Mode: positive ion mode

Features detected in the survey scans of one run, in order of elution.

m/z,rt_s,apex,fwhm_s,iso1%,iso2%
102.017,149,1.4e1,8,-,-
332.165,150,1.3e1,4,-,-
279.094,151,4.3e1,3,-,-
243.981,151,2.6e1,4,-,-
116.072,151,2.1e1,4,-,-
376.149,151,2.1e1,6,-,-
248.968,151,1.2e1,3,-,-
189.952,152,3.9e1,5,-,-
103.058,153,6.3e1,3,-,-
452.152,153,2.7e1,4,-,-
132.059,153,2.2e1,3,-,-
107.051,153,2.0e1,4,-,-
137.063,155,6.6e1,3,-,-
338.087,156,4.0e1,7,-,-
745.320,156,4.2e1,7,39,-
130.968,156,3.9e1,3,-,-
128.955,157,4.0e1,12,-,-
102.021,157,1.3e1,4,-,-
504.189,157,1.3e1,5,-,-
404.134,158,4.9e1,3,-,-
308.079,158,3.9e1,3,-,-
169.051,158,3.1e1,4,-,-
412.022,158,1.6e1,2,-,-
155.035,159,5.9e1,2,-,-
341.031,159,2.0e1,3,-,-
132.106,159,1.6e1,4,-,-
261.035,159,4.9e1,3,-,-
382.155,159,4.9e1,4,-,-
195.119,160,4.6e1,3,-,-
111.026,160,1.6e1,9,-,-
171.063,160,3.7e1,2,-,-
433.167,160,2.4e1,3,-,-
130.968,161,4.7e1,4,-,-
114.975,161,1.1e1,7,-,-
202.105,162,5.1e1,3,-,-
186.955,162,2.5e1,8,-,-
184.097,162,1.7e1,3,-,-
141.959,163,4.5e1,3,-,-
173.130,163,2.8e1,4,-,-
331.187,164,2.8e1,3,-,-
304.175,164,1.9e1,4,-,-
158.077,164,1.2e1,3,-,-
112.020,164,1.0e1,4,-,-
130.971,165,5.5e1,63,-,-
177.055,165,1.4e1,5,-,-
128.957,165,3.8e1,3,-,-
171.027,165,1.7e1,4,-,-
116.078,166,9.6e0,4,-,-
259.037,166,3.3e1,4,-,-
185.125,166,1.5e1,4,-,-
343.180,166,1.4e1,5,-,-
158.082,166,1.4e1,5,-,-
120.084,167,1.5e1,2,-,-
111.025,168,2.0e1,5,-,-
347.165,169,9.1e0,3,-,-
128.955,170,4.3e1,6,-,-
113.969,170,5.6e1,65,-,-
158.005,170,3.2e1,23,-,-
132.106,171,2.9e1,3,-,-
141.963,171,4.2e1,8,-,-
189.123,172,4.5e1,4,-,-
128.958,174,4.3e1,5,-,-
360.198,175,3.6e1,3,-,-
169.982,175,1.0e1,5,-,-
135.106,176,4.1e1,4,-,-
116.073,176,1.2e1,6,-,-
186.956,177,2.9e1,24,-,-
112.023,177,9.6e0,8,-,-
130.014,178,1.4e1,8,-,-
158.006,178,3.4e1,15,-,-
128.954,179,4.1e1,4,-,-
141.962,179,3.4e1,5,-,-
235.052,179,2.5e1,3,-,-
111.023,179,2.0e1,7,-,-
229.150,179,3.7e1,3,-,-
182.970,180,9.1e0,6,-,-
373.232,182,1.6e1,5,-,-
450.122,182,1.4e1,3,-,-
111.982,182,1.1e1,5,-,-
302.197,183,4.7e1,2,-,-
111.028,184,2.3e1,4,-,-
151.994,184,1.8e1,3,-,-
757.113,185,2.8e1,3,-,-
115.975,186,1.5e1,6,-,-
128.954,186,3.4e1,8,-,-
102.018,187,1.2e1,10,-,-
141.964,189,3.2e1,7,-,-
700.100,189,3.4e1,5,-,-
130.014,190,1.7e1,8,-,-
146.060,192,3.9e1,4,-,-
190.080,192,2.4e1,3,-,-
406.117,193,5.2e1,4,-,-
304.176,193,2.5e1,5,-,-
113.066,194,2.0e1,3,-,-
599.122,195,3.7e1,3,-,-
112.964,195,1.1e1,5,-,-
265.134,196,2.7e1,3,-,-
130.013,196,1.5e1,5,-,-
342.191,196,1.5e1,3,-,-
743.152,197,2.2e1,6,-,-
171.068,199,3.3e1,3,-,-
128.956,199,3.6e1,6,-,-
265.144,200,3.2e1,4,-,-
112.020,200,1.2e1,5,-,-
686.136,200,1.0e1,5,-,-
114.972,200,1.0e1,4,-,-
156.968,200,1.0e1,5,-,-
727.145,201,3.3e1,4,-,-
227.162,201,2.3e1,4,-,-
102.013,201,1.4e1,5,-,-
141.965,202,4.0e1,8,-,-
111.991,202,1.5e1,3,-,-
524.715,203,2.2e1,3,-,-
661.062,203,1.0e1,2,-,-
114.978,203,9.1e0,3,-,-
114.094,203,1.7e1,4,-,-
112.967,204,9.2e0,3,-,-
600.119,204,2.2e1,5,-,-
339.093,205,1.3e1,3,-,-
449.139,206,5.6e1,2,-,-
186.955,206,2.3e1,4,-,-
436.138,206,1.0e1,5,-,-
177.053,206,9.6e0,4,-,-
102.016,207,1.3e1,3,-,-
583.133,210,5.2e1,3,-,-
279.130,210,4.2e1,2,-,-
158.005,210,3.6e1,17,-,-
111.024,210,2.6e1,24,-,-
374.217,211,3.7e1,3,-,-
473.244,211,2.1e1,3,-,-
437.175,211,9.1e0,4,-,-
427.161,211,1.0e1,3,-,-
300.170,212,1.3e1,4,-,-
691.062,213,2.1e1,3,-,-
594.762,213,4.3e1,2,-,-
702.158,213,3.9e1,2,-,-
117.096,213,3.2e1,3,-,-
115.968,214,1.6e1,3,-,-
440.174,214,2.2e1,2,-,-
727.129,214,1.8e1,7,-,-
309.131,214,1.2e1,3,-,-
112.961,215,9.8e0,3,-,-
110.022,215,9.1e0,4,-,-
607.569,216,6.3e1,3,-,-
635.034,216,4.2e1,3,-,-
680.020,217,4.5e1,3,-,-
1795.201,217,3.5e1,2,-,-
723.996,217,1.7e1,3,-,-
620.055,217,1.4e1,3,-,-
682.022,217,1.1e1,4,-,-
111.989,217,1.5e1,10,-,-
436.154,218,6.1e1,9,-,-
629.075,218,1.2e1,5,-,-
612.079,218,1.5e1,4,-,-
158.006,219,3.1e1,6,-,-
295.155,220,4.6e1,3,-,-
450.082,220,2.7e1,4,-,-
128.953,220,4.2e1,5,-,-
444.195,220,4.2e1,3,-,-
169.984,220,1.0e1,3,-,-
191.144,221,4.4e1,3,-,-
366.191,221,1.2e1,2,-,-
147.045,221,3.1e1,4,13,-
186.954,222,3.0e1,7,-,-
565.127,222,2.9e1,4,-,-
243.041,223,5.8e1,3,-,-
757.137,223,1.9e1,3,-,-
115.968,224,1.4e1,11,-,-
727.147,225,4.7e1,3,-,-
667.810,225,2.6e1,4,-,-
186.957,225,2.6e1,8,-,-
141.964,226,4.6e1,8,-,-
158.003,226,3.1e1,21,-,-
668.301,226,3.0e1,3,-,-
743.144,227,6.4e1,3,-,-
128.956,227,4.7e1,21,-,-
102.020,227,1.8e1,11,-,-
309.087,227,1.0e1,5,-,-
110.023,227,1.0e1,9,-,-
111.986,227,1.4e1,4,-,-
634.026,228,5.3e1,3,-,-
635.034,228,3.9e1,4,-,-
332.205,228,2.0e1,4,-,-
680.020,228,6.6e1,6,-,-
608.567,228,5.3e1,6,-,-
681.028,228,4.8e1,4,37,47
1795.184,228,3.2e1,3,-,-
1217.136,229,2.5e1,3,-,-
619.062,229,2.2e1,3,-,-
1797.190,229,1.5e1,4,-,-
1794.173,229,1.5e1,5,-,-
339.537,229,1.4e1,6,-,-
130.013,229,1.3e1,4,-,-
177.058,230,1.8e1,4,-,-
406.151,230,5.9e1,3,31,-
338.532,231,3.4e1,3,-,-
676.035,231,1.5e1,3,-,-
634.509,231,1.6e1,4,-,-
599.084,232,1.8e1,3,-,-
585.098,232,3.6e1,4,-,-
